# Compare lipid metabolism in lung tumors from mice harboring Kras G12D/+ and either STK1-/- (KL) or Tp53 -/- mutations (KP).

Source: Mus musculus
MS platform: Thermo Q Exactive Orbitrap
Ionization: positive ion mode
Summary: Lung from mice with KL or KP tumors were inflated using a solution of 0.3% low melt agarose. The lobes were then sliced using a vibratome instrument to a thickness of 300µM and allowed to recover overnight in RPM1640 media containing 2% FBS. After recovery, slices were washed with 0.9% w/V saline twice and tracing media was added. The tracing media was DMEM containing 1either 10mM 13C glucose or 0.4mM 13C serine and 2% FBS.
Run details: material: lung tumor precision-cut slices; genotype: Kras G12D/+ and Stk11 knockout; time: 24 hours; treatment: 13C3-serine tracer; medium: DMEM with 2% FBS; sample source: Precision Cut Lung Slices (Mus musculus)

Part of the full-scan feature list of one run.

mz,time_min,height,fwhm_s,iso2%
854.660,13.69,6.5e5,10,-
1633.404,13.69,6.4e5,3,-
838.685,13.70,7.7e6,9,-
623.617,13.70,4.2e6,6,-
651.534,13.70,3.8e6,6,-
752.716,13.70,2.2e6,13,-
748.703,13.70,2.1e6,13,-
918.685,13.70,1.8e6,7,-
801.623,13.70,1.8e6,5,-
761.746,13.70,1.2e6,10,99
938.661,13.70,6.3e5,9,-
666.493,13.71,6.7e6,6,-
740.676,13.71,6.3e6,14,28
622.613,13.71,5.8e6,6,-
624.620,13.71,4.8e6,6,-
745.693,13.71,3.1e6,13,-
746.696,13.71,2.4e6,13,-
962.757,13.71,1.4e6,5,-
652.525,13.71,1.4e6,8,-
608.598,13.71,1.4e6,5,-
757.733,13.71,1.4e6,14,-
658.576,13.71,1.3e6,7,-
583.509,13.71,1.0e6,12,-
757.555,13.71,9.5e5,13,-
695.572,13.71,9.4e5,5,-
557.456,13.71,8.1e5,4,-
517.425,13.71,7.9e5,3,-
668.561,13.72,6.7e6,7,-
1052.789,13.72,1.8e6,6,-
930.822,13.72,9.2e5,17,-
667.487,13.72,8.7e5,6,-
519.441,13.72,8.4e5,12,-
505.425,13.72,6.6e5,5,-
531.441,13.72,6.3e5,4,-
1276.045,13.73,1.8e6,5,43
740.523,13.73,1.5e6,10,-
661.560,13.73,8.7e5,7,-
705.507,13.73,7.7e5,8,-
509.472,13.73,7.3e5,7,-
545.457,13.73,7.3e5,6,-
782.705,13.73,6.4e5,12,-
611.531,13.74,2.9e6,6,-
656.560,13.74,1.9e6,13,-
810.682,13.74,1.7e6,6,-
756.552,13.74,1.6e6,32,-
667.498,13.74,1.3e6,5,-
888.645,13.74,1.3e6,7,-
759.740,13.74,1.3e6,10,-
849.681,13.74,1.2e6,8,-
590.587,13.74,1.0e6,6,-
983.882,13.74,6.6e5,18,-
654.596,13.74,6.5e5,5,-
728.521,13.74,6.3e5,5,-
794.605,13.74,6.1e5,4,-
747.700,13.75,2.6e6,13,-
875.656,13.75,2.5e6,30,-
829.708,13.75,2.3e6,16,-
929.817,13.75,2.2e6,21,-
755.727,13.75,1.9e6,13,-
754.723,13.75,1.5e6,13,-
933.770,13.75,6.2e5,4,-
751.713,13.75,2.9e6,14,-
876.684,13.75,2.2e6,8,24
750.710,13.75,2.0e6,12,-
845.674,13.75,9.5e5,9,-
826.633,13.76,4.2e6,8,-
804.648,13.76,8.5e5,10,-
730.538,13.76,6.2e5,8,-
993.752,13.76,6.1e5,6,-
808.622,13.77,4.5e6,13,-
926.808,13.77,2.9e6,19,-
950.817,13.77,1.2e6,29,-
716.522,13.77,7.7e5,13,-
1033.744,13.77,6.1e5,5,-
1028.789,13.78,3.5e6,6,31
864.646,13.78,2.2e6,17,-
739.607,13.78,1.0e6,12,-
928.814,13.79,5.3e6,24,-
827.636,13.79,2.4e6,8,-
712.587,13.80,2.8e6,7,-
599.502,13.80,2.3e6,6,-
914.661,13.80,1.6e6,9,-
754.536,13.80,7.1e5,36,-
977.769,13.80,6.2e5,5,-
829.752,13.80,5.9e5,5,-
874.653,13.81,4.3e6,47,-
654.618,13.81,2.0e6,7,-
674.572,13.81,8.4e5,12,-
925.805,13.82,6.9e6,21,-
676.550,13.82,6.2e6,7,-
672.629,13.82,3.1e6,7,-
852.684,13.82,3.0e6,14,18
772.274,13.82,2.8e6,5,33
683.501,13.82,2.5e6,5,-
606.544,13.82,2.1e6,8,-
835.794,13.82,1.7e6,17,-
865.649,13.82,1.3e6,9,-
839.553,13.82,7.4e5,21,-
893.868,13.82,6.9e5,19,-
917.836,13.82,6.7e5,15,-
1078.805,13.82,6.3e5,14,-
630.618,13.82,4.0e6,9,-
623.571,13.82,2.1e6,6,-
932.768,13.82,8.5e5,16,-
929.757,13.82,8.3e5,8,-
978.773,13.82,7.2e5,5,-
780.553,13.82,6.2e5,17,-
774.637,13.83,1.3e6,9,-
650.571,13.83,6.1e5,12,-
678.557,13.84,7.2e5,7,-
726.566,13.85,4.6e6,6,-
641.491,13.85,3.5e6,6,-
738.603,13.85,1.7e6,14,-
613.547,13.85,8.8e5,4,-
694.610,13.85,7.4e5,6,-
886.821,13.85,7.0e5,22,-
634.577,13.85,6.8e5,4,-
936.798,13.85,6.7e5,15,-
900.648,13.85,6.5e5,6,-
821.663,13.85,6.1e5,18,-
600.556,13.86,3.3e6,6,-
675.532,13.86,2.5e6,6,-
834.791,13.86,2.4e6,26,-
659.501,13.86,2.1e6,5,-
896.636,13.86,8.5e5,15,-
800.582,13.86,8.2e5,5,-
655.557,13.86,7.1e5,7,-
901.651,13.86,6.6e5,4,-
1102.805,13.86,6.5e5,8,-
565.519,13.87,5.3e6,6,8
657.564,13.87,9.9e5,8,-
902.756,13.87,8.7e5,16,-
811.641,13.87,7.4e5,7,-
1031.876,13.87,6.3e5,13,-
727.570,13.88,2.2e6,7,-
916.832,13.88,1.0e6,19,-
857.710,13.88,8.3e5,7,-
899.747,13.88,6.6e5,12,-
621.546,13.88,3.7e6,12,-
943.698,13.88,1.9e6,7,-
931.843,13.89,7.1e6,17,-
758.605,13.89,4.5e6,8,-
929.838,13.89,3.8e6,18,-
982.881,13.89,8.6e5,16,-
750.543,13.89,6.5e5,14,-
657.506,13.90,1.4e6,7,-
541.519,13.90,1.0e6,5,-
934.853,13.90,9.4e5,16,-
664.624,13.90,6.3e5,8,-
618.609,13.90,6.2e5,6,-
672.617,13.91,3.9e6,5,10
942.694,13.91,3.0e6,8,-
887.786,13.91,1.2e6,10,-
810.638,13.91,1.1e6,8,-
558.546,13.91,7.5e5,5,-
928.833,13.92,5.3e6,17,-
670.610,13.92,4.3e6,5,-
671.614,13.92,3.8e6,6,-
800.653,13.92,2.0e6,9,-
960.897,13.92,1.5e6,14,-
523.508,13.92,1.3e6,6,-
617.491,13.92,1.1e6,5,-
632.623,13.92,9.2e5,8,-
762.528,13.92,8.7e5,17,-
892.865,13.92,7.7e5,13,-
796.739,13.92,6.5e5,10,-
709.684,13.92,6.4e5,3,-
814.633,13.92,5.9e5,17,-
634.613,13.93,7.5e6,6,11
616.603,13.93,5.8e6,6,-
776.653,13.93,4.2e6,7,16
891.727,13.93,2.4e6,19,-
693.543,13.93,2.3e6,6,-
883.773,13.93,1.4e6,13,-
895.739,13.93,9.7e5,16,-
889.856,13.93,7.5e5,10,103
656.594,13.93,7.5e5,9,-
916.739,13.93,6.8e5,8,-
933.849,13.94,2.5e6,17,-
886.782,13.94,1.9e6,14,-
1003.843,13.94,8.4e5,10,43
887.847,13.94,7.5e5,19,-
697.576,13.94,7.5e5,4,-
671.561,13.95,3.9e6,6,11
930.841,13.95,1.8e6,13,-
876.646,13.95,1.7e6,6,-
684.649,13.95,1.2e6,13,-
692.654,13.95,1.1e6,6,-
888.835,13.95,7.6e5,5,-
958.859,13.95,6.5e5,13,-
714.603,13.95,4.2e6,7,14
831.666,13.95,1.3e6,9,-
694.546,13.95,1.3e6,5,-
884.776,13.95,7.3e5,12,-
1010.912,13.95,6.0e5,16,-
908.806,13.96,5.1e6,12,24
976.833,13.96,6.1e5,15,-
702.566,13.97,5.4e6,5,12
918.694,13.97,5.2e6,6,21
893.733,13.97,4.5e6,16,-
